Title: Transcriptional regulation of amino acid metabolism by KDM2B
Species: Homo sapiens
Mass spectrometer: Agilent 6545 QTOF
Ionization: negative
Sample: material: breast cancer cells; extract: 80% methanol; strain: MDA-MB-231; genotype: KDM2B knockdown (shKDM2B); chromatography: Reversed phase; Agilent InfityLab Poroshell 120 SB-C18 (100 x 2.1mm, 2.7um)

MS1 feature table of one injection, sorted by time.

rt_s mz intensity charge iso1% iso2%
439 164.9263 1.2e5 - - -
439 135.0440 5.4e4 1 13 -
439 716.3117 5.1e4 1 36 -
440 158.0810 1.5e5 - - -
440 131.0702 1.3e5 - - -
440 277.1557 3.7e4 1 17 -
440 317.1239 9.7e4 - - -
440 323.0702 6.9e4 1 22 -
440 344.1829 3.9e4 - - -
441 239.0590 1.3e5 1 8 -
441 92.9265 4.8e4 - - -
441 747.3360 4.1e4 1 31 11
444 158.9774 1.0e5 - - -
444 605.2615 5.8e4 1 27 6
445 316.1874 9.2e4 - - -
446 239.0922 4.9e4 - - -
447 259.0007 2.2e5 - - -
447 170.8320 6.4e4 - - -
447 581.7370 2.6e5 2 51 -
447 287.1135 7.6e4 - - -
449 717.8723 4.1e4 2 69 -
449 546.2202 1.5e5 2 51 -
449 375.1656 8.6e4 1 19 -
449 716.8119 6.2e4 2 77 -
449 142.9895 3.6e4 - - -
449 247.0462 3.6e4 - - -
450 131.0702 1.6e5 - - -
450 358.1983 5.9e4 - - -
450 92.9265 5.1e4 - - -
451 172.0970 4.3e4 - - -
451 339.1021 6.4e4 1 21 -
451 170.9863 3.7e4 - - -
452 277.1558 1.8e5 1 17 -
452 435.2251 6.9e4 1 22 -
453 254.0219 1.2e5 - - -
453 130.9913 7.1e4 - - -
454 259.0214 3.0e5 - - -
455 92.9942 5.4e4 - - -
455 257.0057 4.2e4 - - -
455 273.0982 1.9e5 1 12 -
455 143.0701 4.4e4 - - -
456 187.0602 5.8e4 - - -
457 158.9774 9.4e4 - - -
457 334.1772 7.6e4 1 20 -
457 159.0069 9.9e4 - - -
457 231.0499 6.3e4 - - -
457 188.9972 5.0e4 - - -
458 780.8525 2.4e5 2 77 -
460 481.2131 1.7e5 1 25 -
460 351.1020 1.2e5 1 16 -
460 588.2898 7.2e4 1 29 38
460 334.9972 3.9e4 - - -
462 159.0654 1.4e5 1 10 -
462 392.1825 2.7e5 1 22 3
462 192.0657 9.4e4 - - -
462 127.0751 4.6e4 - - -
463 171.0652 4.5e4 - - -
463 231.0870 7.9e4 - - -
463 586.2515 6.7e4 2 61 -
464 131.0702 8.8e4 - - -
464 339.1019 8.1e4 1 22 -
465 373.2088 2.5e5 1 17 -
466 364.1882 5.8e4 - - -
467 522.2387 3.4e5 1 27 -
467 355.0730 2.0e5 1 19 -
467 874.8817 1.1e5 2 99 -
467 159.0069 9.8e4 - - -
467 401.0786 6.6e4 1 22 -
467 189.0180 5.8e4 - - -
467 431.0704 4.5e4 1 20 -
467 598.3582 4.4e4 1 22 -
467 271.1185 3.9e4 - - -
467 396.0867 3.8e4 - - -
467 667.1898 1.8e5 1 36 12
467 207.0116 1.1e5 - - -
467 379.0972 8.1e4 1 20 -
467 433.0166 4.3e4 1 24 16
467 391.0508 4.1e4 - - -
468 172.0970 7.9e4 - - -
468 950.5401 7.9e4 2 99 -
468 231.0499 7.6e4 - - -
468 973.5412 4.8e4 2 89 -
468 417.0442 4.4e4 1 24 -
468 815.3788 7.3e4 2 82 -
470 202.0375 6.6e4 - - -
470 441.2277 2.5e5 1 22 29
470 226.9942 1.3e5 - - -
470 451.2567 6.4e4 1 32 -
470 329.1604 5.6e4 1 21 -
470 473.2383 3.7e4 1 26 -
471 371.2300 5.1e4 - - -
472 275.1039 1.5e5 - - -
472 165.0545 8.3e4 - - -
473 328.2245 3.6e4 - - -
474 962.9088 8.4e4 2 90 -
474 313.1329 1.5e5 1 15 30
474 182.9876 7.8e4 - - -
474 188.9969 4.7e4 - - -
474 345.1433 4.0e4 - - -
475 170.9863 4.3e4 - - -
477 229.1077 9.5e4 - - -
477 142.9893 4.1e4 - - -
477 801.3781 7.3e4 2 88 -
479 162.9814 4.1e4 - - -
479 143.0700 4.0e4 - - -
479 911.4872 3.7e4 1 61 19
479 983.3608 3.6e4 1 46 25
480 186.1125 1.7e5 - - -
481 295.0758 5.7e4 1 16 -
481 428.1420 7.4e4 1 21 39
481 333.1194 7.0e4 1 18 -
482 513.2826 4.1e4 1 30 -
483 380.1653 5.5e4 1 25 -
484 686.2827 1.8e5 1 33 8
484 366.1488 7.7e4 1 23 -
485 846.3740 2.7e5 2 84 -
486 130.9913 7.9e4 - - -
487 333.0183 4.0e4 - - -
488 206.0816 5.2e4 - - -
488 188.9973 4.9e4 - - -
489 597.3318 8.5e4 2 72 -
491 210.9990 8.5e4 - - -
491 247.1183 1.5e5 - - -
491 473.2262 1.4e5 1 26 5
491 479.1969 8.3e4 1 28 -
491 301.1291 4.1e4 - - -
491 321.0567 3.8e4 - - -
491 340.2245 3.7e4 - - -
492 192.9885 7.7e4 - - -
492 805.8346 6.0e4 2 72 -
492 179.0341 5.7e4 - - -
492 527.2151 2.6e5 1 29 6
492 164.8349 1.3e5 - - -
492 197.8070 1.1e5 - - -
494 449.2405 1.4e5 1 27 -
494 403.5559 4.6e4 - - -
495 189.9307 4.6e4 - - -
495 180.8987 1.5e5 - - -
495 231.0500 7.6e4 - - -
495 188.9322 6.0e4 - - -
496 199.0969 1.1e5 1 11 -
496 195.8099 9.9e4 - - -
496 346.1810 7.3e4 - - -
496 521.2102 5.9e4 1 27 12
496 192.9282 9.7e4 - - -
496 257.0056 5.5e4 - - -
497 199.8042 6.0e4 - - -
497 311.1399 1.4e5 1 18 -
497 223.0191 1.1e5 - - -
497 164.0344 6.6e4 - - -
498 196.0246 5.3e4 - - -
498 362.2088 1.0e5 1 22 -
499 143.0700 5.0e4 - - -
499 323.0703 5.4e4 - - -
499 569.2809 5.0e4 2 54 -
500 131.0123 8.3e4 - - -
500 144.0444 5.9e4 - - -
501 188.9971 5.4e4 - - -
501 165.0179 1.2e5 - - -
502 223.0242 2.5e5 1 13 -
503 321.0180 3.8e4 - - -
504 164.9263 1.1e5 - - -
504 190.0177 4.4e4 - - -
505 174.0231 9.1e4 - - -
506 206.0325 3.7e4 - - -
507 257.1029 1.2e5 1 15 -
507 273.1345 8.4e4 - - -
507 267.0098 5.3e4 - - -
507 780.8874 5.0e4 2 97 -
507 180.9881 1.0e5 - - -
507 285.0006 6.8e4 - - -
508 142.9894 4.2e4 - - -
510 152.9958 4.9e4 - - -
510 776.8129 1.2e5 2 69 -
510 458.1067 7.3e4 1 25 10
513 131.0123 7.8e4 - - -
513 393.1918 6.6e4 1 23 36
513 321.0567 4.6e4 - - -
514 330.2034 4.0e4 - - -
516 469.2673 1.3e5 1 29 -
516 573.1168 8.6e4 1 26 13
517 359.1713 5.0e4 1 19 -
517 180.8987 1.4e5 - - -
517 157.0860 4.7e4 - - -
517 527.2522 3.8e4 1 31 -
517 189.9307 4.1e4 - - -
518 223.8484 4.0e4 - - -
518 792.8766 2.0e5 2 82 -
518 164.8349 1.5e5 - - -
518 229.8817 3.6e4 - - -
519 201.0219 5.6e4 - - -
519 143.0700 4.9e4 - - -
519 358.1983 3.7e4 - - -
520 127.0751 2.1e5 - - -
520 244.9849 1.8e5 - - -
520 347.1346 1.4e5 - - -
520 348.1931 1.2e5 1 20 -
522 342.2394 1.9e5 1 21 -
524 236.0928 3.1e5 - - -
524 759.1816 2.8e5 1 44 18
524 379.0867 1.5e5 2 38 -
524 314.2089 5.3e4 - - -
524 407.2068 5.2e4 1 16 40
524 188.9970 5.1e4 - - -
525 142.9893 4.0e4 - - -
525 267.0513 1.7e5 1 14 -
526 257.1029 1.4e5 - - -
526 168.0291 6.4e4 - - -
526 197.0813 4.2e4 - - -
526 497.2405 3.7e4 1 43 -
526 479.1612 4.1e4 1 28 -
527 347.1346 2.0e5 1 15 -
527 330.2033 6.5e4 - - -
528 986.9649 1.1e5 2 121 -
529 224.9179 1.4e5 - - -
529 231.0053 7.3e4 - - -
529 372.2140 4.7e4 - - -
530 142.9894 4.0e4 - - -
531 270.1167 6.0e4 - - -
531 274.0608 3.6e4 - - -
533 566.3101 1.9e5 1 33 9
534 231.0499 8.0e4 - - -
534 192.9885 1.2e5 - - -
535 721.2970 5.5e4 1 40 10
535 724.8981 4.3e4 2 109 -
535 458.1066 1.1e5 1 24 11
537 374.2126 2.3e5 - - -
537 281.0053 3.6e4 - - -
538 222.0768 3.9e4 - - -
538 223.0191 1.3e5 - - -
539 229.1077 1.3e5 - - -
539 180.9880 1.1e5 - - -
539 231.0499 8.5e4 - - -
539 256.1550 7.1e4 - - -
539 274.1123 8.7e4 - - -
539 662.3327 5.1e4 2 59 -
540 231.0054 7.5e4 - - -
541 137.0232 1.9e5 - - -
541 479.1969 1.1e5 1 23 -
541 462.1917 4.2e4 1 21 -
542 287.1135 4.5e4 - - -
542 281.0053 3.8e4 - - -
543 387.0098 3.8e4 1 15 -
543 190.0179 3.7e4 - - -
544 286.9959 1.0e5 - - -
544 257.0054 6.3e4 - - -
544 379.0971 2.0e5 1 18 -
544 173.0447 8.0e4 - - -
544 534.2926 5.1e4 1 28 -
544 179.0136 4.3e4 - - -
545 336.9936 4.0e4 - - -
545 176.9971 1.3e5 - - -
545 315.1446 9.7e4 1 17 -
545 697.3438 6.9e4 2 61 -
547 573.1169 1.4e5 1 25 14
547 712.3108 1.1e5 2 82 -
547 616.2418 3.9e4 2 63 -
548 269.0054 6.0e4 - - -
548 235.0406 5.7e4 - - -
548 238.9946 3.8e4 - - -
549 342.2394 1.1e5 1 21 -
550 231.0867 1.2e5 - - -
550 313.0316 3.8e4 - - -
550 478.2433 7.1e4 1 25 37
551 1078.0460 9.7e4 2 127 -
552 235.0223 4.6e4 - - -
552 247.0005 2.2e5 - - -
552 143.0701 5.4e4 - - -
552 289.1291 5.4e4 - - -
552 710.3200 4.3e4 1 27 -
553 334.9973 6.0e4 - - -
553 307.0410 3.2e5 - - -
553 513.1556 1.7e5 1 35 -
553 164.9263 9.7e4 - - -
553 351.0084 7.8e4 - - -
554 234.0452 6.4e4 - - -
554 144.0653 2.8e5 - - -
555 173.0809 1.2e5 - - -
555 192.0480 7.8e4 - - -
555 415.0744 3.8e4 1 23 -
555 256.1550 5.2e4 - - -
555 259.1183 4.8e4 - - -
555 795.3177 3.8e4 2 63 -
555 624.7554 3.6e4 2 61 -
557 293.0065 8.8e4 - - -
557 601.2988 5.1e4 1 41 -
557 779.4335 5.1e4 1 40 -
557 379.5876 4.7e4 - - -
559 297.0363 3.9e4 - - -
559 164.8349 1.1e5 - - -
559 265.0324 5.8e4 - - -
561 179.0342 5.1e4 - - -
561 191.0340 5.4e4 - - -
561 186.9977 5.2e4 - - -
562 188.9971 4.2e4 - - -
562 513.1556 2.2e5 1 24 2
562 345.0856 4.6e4 - - -
563 189.1122 5.5e4 - - -
563 375.0998 4.4e4 - - -
564 258.1713 6.5e4 - - -
564 754.8544 5.3e4 2 85 -
564 273.1248 4.6e4 - - -
564 389.0755 3.8e4 1 19 -
564 419.0894 5.8e4 - - -
564 752.3835 4.2e4 2 86 -
564 297.1347 3.8e4 1 16 -
565 276.9917 3.1e5 - - -
565 479.1602 7.9e4 1 25 -
565 447.2609 5.0e4 - - -
566 144.9907 1.1e5 - - -
566 400.1641 6.4e4 - - -
566 345.0384 3.6e4 - - -
567 493.2674 7.3e4 1 24 -
568 200.1283 1.3e5 - - -
568 157.0496 4.5e4 - - -
568 1051.5277 1.1e5 2 115 -
568 315.1445 7.2e4 1 18 -
568 273.1346 4.3e4 - - -
569 191.0340 4.8e4 - - -
570 609.2603 2.9e5 2 59 -
571 189.0179 4.8e4 - - -
572 343.0893 2.8e5 1 17 34
572 255.0261 1.4e5 - - -
572 375.0999 1.0e5 1 23 -
572 206.9881 7.3e4 - - -
572 283.0010 5.1e4 - - -
572 259.1184 4.0e4 - - -
573 317.0063 7.7e4 - - -
573 451.0257 6.3e4 - - -
573 659.2231 4.9e4 1 36 -
574 387.0784 1.4e5 1 19 41
574 331.0227 6.0e4 - - -
574 273.1246 5.2e4 - - -
574 419.0892 4.8e4 1 26 -
574 313.0315 3.9e4 - - -
574 373.0839 1.7e5 1 24 -
574 258.1712 6.4e4 - - -
574 703.2109 4.8e4 1 48 -
574 514.1581 3.7e4 - - -
575 1160.6041 4.0e4 2 98 -
575 228.9898 1.4e5 - - -
575 188.9970 4.3e4 - - -
576 333.0184 1.1e5 - - -
576 283.0211 6.2e4 - - -
576 454.1117 5.5e4 1 26 -
576 271.1185 4.7e4 - - -
579 189.1122 6.7e4 - - -
579 361.1504 4.9e4 1 21 -
580 866.3555 1.1e5 2 81 -
581 209.0034 1.5e5 - - -
581 257.1396 6.7e4 1 19 -
581 438.1343 6.2e4 1 28 -
581 1105.4839 4.2e4 2 91 -
582 289.0115 7.4e4 - - -
582 294.9824 4.3e4 - - -
582 513.2496 3.6e4 1 28 38
583 477.2724 3.2e5 1 28 5
583 243.1234 1.3e5 1 16 -
584 511.1328 6.1e4 1 26 -
584 356.2558 4.3e4 1 19 -
586 891.4642 2.1e5 2 89 -
586 955.9841 3.6e4 2 89 -
586 914.4676 9.9e4 2 95 -
586 909.4553 6.3e4 2 101 -
586 563.7286 4.6e4 2 59 -
588 241.0104 2.7e5 - - -
588 256.1550 7.9e4 - - -
588 265.0324 5.4e4 - - -
588 801.8353 5.3e4 2 63 -
589 885.8654 7.6e4 2 112 -
589 281.0054 4.4e4 - - -
589 231.0499 1.0e5 - - -
589 195.8100 8.1e4 - - -
589 229.1077 4.6e4 - - -
589 245.1393 3.8e4 - - -
591 188.9322 1.1e5 - - -
591 158.8456 5.2e4 - - -
591 229.8817 4.0e4 - - -
592 180.8987 2.8e5 - - -
592 164.8349 2.2e5 - - -
592 349.0131 8.9e4 - - -
592 172.8667 4.2e4 - - -
592 379.0032 3.8e4 - - -
592 136.9084 1.3e5 - - -
592 182.8957 8.8e4 - - -
592 191.9318 5.0e4 - - -
592 223.8483 4.9e4 - - -
592 138.9056 4.5e4 - - -
594 145.0860 2.7e5 - - -
594 231.1232 2.1e5 - - -
594 336.1926 6.7e4 1 22 -
594 213.1125 5.9e4 - - -
594 335.0136 5.7e4 - - -
595 189.9307 6.7e4 - - -
596 125.0958 5.9e4 - - -
596 99.0073 4.0e4 - - -
596 170.8696 6.5e4 - - -
596 126.8797 4.5e4 - - -
596 766.4053 4.0e4 2 103 -
596 243.0059 3.6e4 - - -
